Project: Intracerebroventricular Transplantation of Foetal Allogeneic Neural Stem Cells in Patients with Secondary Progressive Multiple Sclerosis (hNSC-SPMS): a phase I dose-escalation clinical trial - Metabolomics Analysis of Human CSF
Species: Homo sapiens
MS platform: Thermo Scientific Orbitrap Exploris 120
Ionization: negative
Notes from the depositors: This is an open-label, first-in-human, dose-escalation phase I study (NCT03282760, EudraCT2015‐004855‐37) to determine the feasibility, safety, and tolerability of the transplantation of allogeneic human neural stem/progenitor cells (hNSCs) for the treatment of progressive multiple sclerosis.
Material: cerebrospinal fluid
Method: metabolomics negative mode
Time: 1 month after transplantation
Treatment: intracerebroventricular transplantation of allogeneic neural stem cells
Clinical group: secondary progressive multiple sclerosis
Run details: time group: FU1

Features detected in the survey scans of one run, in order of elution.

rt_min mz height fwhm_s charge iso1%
3.09 136.863 2.5e5 2 - -
3.09 253.217 1.9e5 4 - -
3.09 279.164 1.2e5 2 - -
3.09 159.066 1.1e5 5 - -
3.09 724.519 9.7e4 7 - -
3.09 467.287 9.2e4 4 - -
3.09 391.262 8.0e4 2 - -
3.09 131.035 7.2e4 6 - -
3.09 793.535 7.2e4 11 - -
3.09 702.516 6.8e4 4 - -
3.09 87.009 2.7e5 19 - -
3.09 101.024 2.4e5 10 - -
3.09 366.250 1.7e5 5 - -
3.09 523.062 1.6e5 2 - -
3.09 793.580 1.0e5 11 - -
3.09 240.077 7.9e4 9 - -
3.09 116.950 6.8e4 2 - -
3.09 221.121 5.7e5 11 - -
3.09 445.139 3.4e5 2 1 38
3.09 227.202 9.0e4 4 - -
3.09 116.952 6.4e4 1 - -
3.10 473.385 2.0e5 4 - -
3.10 885.112 1.9e5 1 1 68
3.10 939.052 1.6e5 2 1 85
3.10 781.094 1.4e5 2 1 68
3.10 129.056 1.3e5 8 - -
3.10 465.307 9.0e4 5 - -
3.10 375.024 8.1e4 4 - -
3.10 179.035 8.0e4 6 - -
3.10 821.116 7.4e5 2 1 62
3.10 242.176 4.6e5 2 - -
3.10 803.106 3.1e5 2 1 63
3.10 884.112 2.0e5 2 - -
3.10 136.863 2.0e5 1 - -
3.10 701.513 1.3e5 11 - -
3.10 157.123 1.3e5 2 - -
3.10 149.061 9.2e4 4 - -
3.10 842.591 8.4e4 5 - -
3.10 143.035 8.0e4 2 - -
3.10 367.215 6.8e4 5 - -
3.10 116.964 6.7e4 3 - -
3.10 487.206 6.5e4 4 - -
3.10 844.563 6.5e4 10 - -
3.11 385.118 3.7e5 2 1 18
3.11 91.022 2.8e5 1 - -
3.11 224.032 2.1e5 2 - -
3.11 241.039 1.7e5 2 - -
3.11 594.375 9.4e4 5 - -
3.11 421.095 8.2e4 2 - -
3.11 71.014 8.1e4 7 - -
3.11 173.046 7.8e4 7 - -
3.11 389.076 7.6e4 4 - -
3.11 810.529 7.4e4 11 - -
3.11 224.028 6.1e5 5 - -
3.11 365.218 5.9e5 11 - -
3.11 225.025 4.1e5 4 - -
3.11 371.066 3.7e5 2 1 17
3.11 368.266 3.3e5 9 - -
3.11 505.106 1.4e5 1 - -
3.11 431.123 1.3e5 2 - -
3.11 207.106 1.3e5 8 - -
3.11 491.090 1.3e5 1 - -
3.11 301.023 1.1e5 3 - -
3.11 805.579 9.8e4 5 - -
3.11 392.317 7.4e4 5 - -
3.12 445.085 1.0e6 2 1 30
3.12 299.026 7.5e5 2 - -
3.12 491.359 1.2e5 2 - -
3.12 118.016 1.1e5 16 - -
3.12 477.343 1.0e5 1 - -
3.12 926.522 9.8e4 11 - -
3.12 463.095 9.2e4 2 - -
3.12 115.004 8.4e4 10 - -
3.12 502.087 7.9e4 2 - -
3.12 306.201 7.3e4 1 - -
3.12 516.391 6.5e4 2 - -
3.12 351.203 3.5e5 11 - -
3.12 119.933 2.0e5 22 - -
3.12 300.026 1.3e5 2 - -
3.12 467.315 1.2e5 1 - -
3.12 510.119 1.0e5 4 - -
3.12 845.610 1.0e5 11 - -
3.12 171.103 9.8e4 8 - -
3.12 487.268 7.9e4 3 - -
3.13 159.939 1.4e6 3 - -
3.13 551.130 1.1e6 1 1 42
3.13 614.125 9.5e5 1 1 40
3.13 591.100 6.6e5 1 1 33
3.13 341.174 6.0e5 9 - -
3.13 389.040 4.2e5 1 - -
3.13 521.101 4.1e5 1 1 31
3.13 519.104 2.9e5 1 1 53
3.13 520.394 2.6e5 11 - -
3.13 343.171 2.5e5 9 - -
3.13 136.863 2.3e5 2 - -
3.13 465.073 2.0e5 1 - -
3.13 449.294 1.9e5 5 - -
3.13 507.085 1.9e5 1 - -
3.13 180.034 1.6e5 11 - -
3.13 447.064 1.5e5 6 1 44
3.13 873.143 1.3e5 3 - -
3.13 94.981 1.3e5 11 - -
3.13 393.296 1.2e5 9 - -
3.13 872.145 1.1e5 2 - -
3.13 868.187 8.8e4 6 - -
3.13 163.040 8.4e4 9 - -
3.13 599.526 7.1e4 1 - -
3.13 769.041 6.5e4 2 - -
3.13 212.911 6.3e4 3 - -
3.13 658.097 1.8e5 2 1 60
3.13 721.128 9.5e4 5 - -
3.13 867.187 9.1e4 9 - -
3.13 441.263 8.7e4 5 - -
3.13 801.067 8.6e4 1 - -
3.14 595.102 1.1e6 2 1 42
3.14 311.296 2.5e5 3 1 18
3.14 161.914 1.7e5 4 - -
3.14 799.069 1.4e5 1 - -
3.14 723.126 1.1e5 2 - -
3.14 287.994 8.0e4 11 - -
3.14 159.939 1.3e6 2 - -
3.14 631.078 9.6e5 2 1 50
3.14 417.341 7.4e5 3 1 29
3.14 729.626 3.4e5 2 1 65
3.14 275.054 2.3e5 11 - -
3.14 337.236 2.2e5 2 - -
3.14 419.152 1.5e5 3 - -
3.14 485.271 1.4e5 5 - -
3.14 291.210 1.2e5 1 - -
3.14 126.936 8.9e4 10 - -
3.14 429.214 6.7e4 4 - -
3.14 506.051 6.6e4 3 - -
3.14 351.221 9.6e5 2 1 20
3.14 511.473 6.2e5 2 1 39
3.14 301.238 3.9e5 2 1 19
3.14 536.381 2.1e5 6 1 39
3.14 635.073 1.7e5 2 - -
3.14 717.356 1.7e5 2 - -
3.14 505.052 1.2e5 5 - -
3.14 425.071 1.1e5 11 - -
3.14 323.220 1.0e5 1 - -
3.14 959.150 8.1e4 4 - -
3.14 783.074 7.5e4 3 - -
3.14 526.108 6.6e4 3 - -
3.15 561.438 2.8e5 2 1 31
3.15 495.318 1.5e5 2 - -
3.15 881.083 1.3e5 2 - -
3.15 883.081 9.8e4 2 - -
3.15 569.329 7.9e4 3 - -
3.15 266.151 7.4e4 11 - -
3.15 613.560 7.2e4 2 - -
3.15 785.072 6.7e4 2 - -
3.15 927.340 3.0e5 1 1 89
3.15 791.375 2.4e5 2 1 52
3.15 953.123 1.4e5 3 1 84
3.15 349.055 7.9e4 8 - -
3.16 734.096 9.1e5 1 1 54
3.16 731.121 8.6e5 2 1 56
3.16 717.105 8.1e5 1 1 66
3.16 789.036 7.9e5 1 1 68
3.16 126.905 7.0e5 27 - -
3.16 136.863 2.5e5 2 - -
3.16 133.992 9.1e4 5 - -
3.16 776.560 7.0e4 3 - -
3.16 116.964 6.9e4 4 - -
3.16 242.176 4.6e5 1 - -
3.16 157.123 2.0e5 2 - -
3.16 339.327 6.7e4 3 - -
3.17 893.156 8.6e5 4 1 85
3.17 956.151 1.8e5 4 1 79
3.17 929.133 8.8e5 4 1 86
3.17 367.270 9.0e4 10 - -
3.17 84.951 8.7e4 11 - -
3.17 535.413 8.0e4 3 - -
3.18 132.923 1.1e5 4 - -
3.18 425.185 9.8e4 10 - -
3.18 597.368 7.4e4 2 - -
3.18 779.563 6.3e4 3 - -
3.18 595.156 1.1e6 3 1 47
3.18 445.085 1.0e6 3 1 27
3.18 581.140 9.1e5 4 1 54
3.18 575.105 4.6e5 4 - -
3.18 598.131 4.0e5 2 1 34
3.18 819.157 9.5e4 4 1 48
3.18 742.538 9.0e4 2 - -
3.18 898.153 7.9e4 3 - -
3.18 804.161 7.2e4 4 - -
3.18 135.971 1.7e5 18 - -
3.18 93.021 1.4e5 3 - -
3.18 871.145 1.3e5 2 1 76
3.18 517.152 7.5e4 3 - -
3.18 116.945 7.3e4 11 - -
3.18 768.531 7.0e4 5 - -
3.19 745.119 6.3e5 2 1 57
3.19 595.102 5.5e5 2 1 52
3.19 371.066 3.1e5 3 - -
3.19 611.544 2.5e5 2 1 44
3.19 817.158 1.2e5 7 - -
3.19 377.236 1.0e5 1 - -
3.19 658.097 1.0e5 2 - -
3.19 241.039 1.0e5 1 - -
3.19 342.178 8.3e4 9 - -
3.19 874.142 7.6e4 2 - -
3.19 116.914 7.4e4 1 - -
3.19 761.582 7.3e4 2 - -
3.19 728.108 7.0e4 2 - -
3.19 535.403 6.8e4 4 - -
3.19 465.307 6.6e4 6 - -
3.19 341.196 6.6e4 5 - -
3.19 569.329 6.6e4 2 - -
3.19 781.095 4.7e5 1 1 78
3.19 655.068 2.2e5 2 1 55
3.19 818.158 1.2e5 5 - -
3.19 576.106 1.1e5 7 - -
3.19 819.595 8.3e4 4 - -
3.19 749.532 7.8e4 8 - -
3.19 128.035 7.4e4 8 - -
3.19 116.893 7.1e4 3 - -
3.19 159.066 6.4e4 3 - -
3.19 502.087 6.4e4 3 - -
3.19 101.934 6.3e4 5 - -
3.20 159.939 1.2e6 3 - -
3.20 669.120 2.0e5 1 1 29
3.20 727.107 8.2e4 4 - -
3.20 306.201 7.7e4 3 - -
3.20 597.082 6.9e4 2 - -
3.20 631.078 8.5e5 2 1 42
3.20 340.203 1.4e5 10 - -
3.20 902.522 1.1e5 10 - -
3.20 168.989 9.9e4 6 - -
3.20 947.143 8.8e4 3 1 73
3.20 149.061 7.5e4 4 - -
3.20 467.287 7.4e4 4 - -
3.20 954.233 7.1e4 2 - -
3.20 157.087 6.5e4 3 - -
3.21 655.123 4.0e5 2 1 34
3.21 641.108 2.4e5 2 1 47
3.21 366.222 1.1e5 4 - -
3.21 581.049 1.0e5 3 - -
3.21 98.949 9.2e4 4 - -
3.21 815.139 6.7e4 4 - -
3.21 255.088 6.7e4 4 - -
3.21 859.091 3.2e5 2 1 69
3.21 858.093 2.8e5 2 - -
3.21 685.115 2.4e5 3 - -
3.21 686.116 1.9e5 2 - -
3.21 823.115 1.2e5 3 - -
3.21 806.104 8.1e4 6 - -
3.21 831.596 6.9e4 7 - -
3.22 671.154 1.3e6 2 1 56
3.22 857.093 3.0e5 2 - -
3.22 968.224 1.1e5 3 - -
3.23 100.934 3.9e5 27 - -
3.23 135.895 6.5e5 3 - -
3.23 91.022 6.3e5 5 - -
3.23 429.213 5.2e5 2 - -
3.23 160.937 3.7e5 10 - -
3.23 132.900 2.8e5 2 - -
3.23 766.539 2.7e5 2 - -
3.23 587.339 2.3e5 2 - -
3.23 714.508 2.2e5 2 - -
3.23 166.994 2.0e5 21 - -
3.23 744.194 7.3e4 2 - -
3.23 217.854 9.5e5 26 - -
3.23 722.513 7.5e5 2 - -
3.23 400.307 5.3e5 2 1 35
3.23 117.933 2.3e5 2 - -
3.23 137.892 2.1e5 3 - -
3.23 639.557 1.6e5 2 - -
3.23 589.337 1.1e5 1 - -
3.23 724.520 9.3e4 2 - -
3.23 110.976 7.1e4 5 - -
3.24 657.139 1.0e6 3 1 57
3.24 377.004 5.2e5 2 - -
3.24 740.524 4.6e5 2 - -
3.24 509.064 3.3e5 2 1 33
3.24 539.093 2.3e5 1 - -
3.24 748.529 2.1e5 2 - -
3.24 715.511 1.8e5 2 - -
3.24 613.541 1.6e5 1 - -
3.24 379.001 1.3e5 2 - -
3.24 677.550 1.0e5 2 - -
3.24 776.559 9.2e4 2 - -
3.24 116.964 6.8e4 4 - -
3.24 567.088 4.3e5 2 1 36
3.24 731.121 1.7e5 1 - -
3.24 701.165 1.3e5 3 1 67
3.24 304.964 1.2e5 2 - -
3.24 160.912 7.6e4 7 - -
3.25 734.095 1.1e6 2 1 52
3.25 717.105 5.5e5 2 1 60
3.25 727.074 1.8e5 1 - -
3.25 732.120 1.5e5 1 - -
3.25 789.036 1.2e6 2 1 66
3.25 132.923 9.7e4 2 - -
3.25 654.104 9.0e4 1 - -
3.26 583.138 1.2e5 2 - -
3.26 641.125 3.0e5 4 - -
3.26 656.142 3.0e5 2 - -
3.26 599.116 1.8e5 2 - -
3.27 953.233 2.0e5 6 1 68
3.27 947.202 9.9e4 1 - -
3.27 84.951 9.6e4 2 - -
3.27 261.985 9.5e4 2 - -
3.27 80.002 8.8e4 4 - -
3.27 801.108 8.4e5 3 1 81
3.28 857.093 7.1e5 2 - -
3.28 733.064 3.1e5 1 - -
3.28 726.142 3.1e5 3 - -
3.28 821.116 2.8e5 2 - -
3.28 136.863 2.2e5 2 - -
3.28 367.243 9.9e4 2 - -
3.28 818.590 7.3e4 2 - -
3.28 149.009 1.4e6 1 - -
3.28 859.091 8.1e5 1 1 50
3.28 858.093 6.6e5 1 - -
3.28 822.117 2.7e5 2 - -
3.28 93.018 2.5e5 2 - -
3.28 642.126 1.4e5 3 - -
3.28 689.168 9.8e4 2 - -
3.29 803.106 1.1e6 3 1 78
3.29 639.128 8.9e5 4 1 55
3.29 92.022 1.2e6 1 - -
3.29 156.945 7.3e5 40 - -
3.29 956.151 4.3e5 3 1 81
3.29 125.900 3.0e5 4 - -
3.29 946.201 2.8e5 7 - -
3.30 74.991 1.2e6 1 - -
3.30 118.933 1.1e6 4 - -
3.30 669.121 9.3e5 3 1 64
3.30 795.147 8.4e5 2 1 64
3.30 99.926 6.9e5 13 - -
3.30 669.175 6.0e5 2 1 55
3.30 722.513 4.7e5 2 - -
3.30 275.054 3.0e5 3 - -
3.30 652.159 2.9e5 1 - -
3.30 735.144 2.1e5 2 - -
3.30 301.041 1.8e5 1 - -
3.30 92.022 1.2e6 2 - -
3.30 641.107 1.1e6 2 1 36
3.30 150.009 5.7e5 2 - -
3.30 93.001 5.4e5 2 - -
3.30 740.524 4.7e5 2 1 50
3.30 299.026 3.9e5 2 - -
3.30 579.070 3.5e5 3 - -
3.30 951.234 3.4e5 4 1 87
3.30 359.084 3.2e5 2 - -
3.30 299.099 2.7e5 2 - -
3.30 433.103 2.6e5 2 - -
3.30 201.957 2.4e5 3 - -
3.30 658.097 2.3e5 4 - -
3.30 211.046 1.9e5 1 - -
3.30 277.051 1.9e5 3 - -
3.31 635.073 2.8e5 2 - -
3.31 269.249 2.2e5 4 - -
3.31 316.057 2.0e5 3 - -
3.31 74.991 7.2e5 1 - -
3.31 159.942 4.0e5 1 - -
3.31 136.863 2.9e5 2 - -
3.32 685.116 4.1e5 2 - -
3.32 671.118 3.4e5 3 - -
3.32 723.090 1.7e5 1 - -
3.32 687.112 1.5e5 1 - -
3.32 449.078 1.2e6 2 1 24
3.32 433.066 3.8e5 2 - -
3.32 523.062 3.3e5 1 - -
3.32 578.141 2.0e5 2 - -
3.32 667.141 1.9e5 5 1 62
3.32 491.090 9.8e5 2 - -
3.32 301.006 7.5e5 2 - -
3.32 519.104 5.8e5 2 1 46
3.32 447.065 4.1e5 3 - -
3.32 463.096 3.9e5 2 - -
3.32 463.113 2.2e5 2 - -
3.32 625.166 1.6e5 2 - -
3.33 954.232 1.3e5 2 - -
3.33 633.075 8.2e5 4 1 49
3.33 107.923 1.4e5 9 - -
3.33 161.914 7.8e4 2 - -
3.34 595.102 9.4e5 2 1 55
3.34 365.265 8.0e5 2 1 16
3.34 218.852 2.1e5 2 - -
3.34 970.222 8.3e4 3 - -
3.34 135.895 6.7e5 1 - -
3.34 511.358 4.2e5 4 1 28
3.34 365.246 2.7e5 1 - -
3.34 132.900 2.7e5 1 - -
3.34 137.892 2.6e5 1 - -
3.34 824.145 2.5e5 1 - -
3.34 826.144 2.5e5 1 - -
3.34 880.086 2.2e5 1 1 79
3.34 825.146 2.1e5 1 - -
3.34 879.085 2.0e5 1 - -
3.34 391.315 1.4e5 2 - -
3.34 968.224 1.3e5 2 - -
3.34 419.151 1.1e5 1 - -
3.34 279.164 9.9e4 1 - -
3.35 92.022 9.4e4 1 - -
3.35 593.373 1.1e5 5 - -
3.35 677.550 1.1e5 3 - -
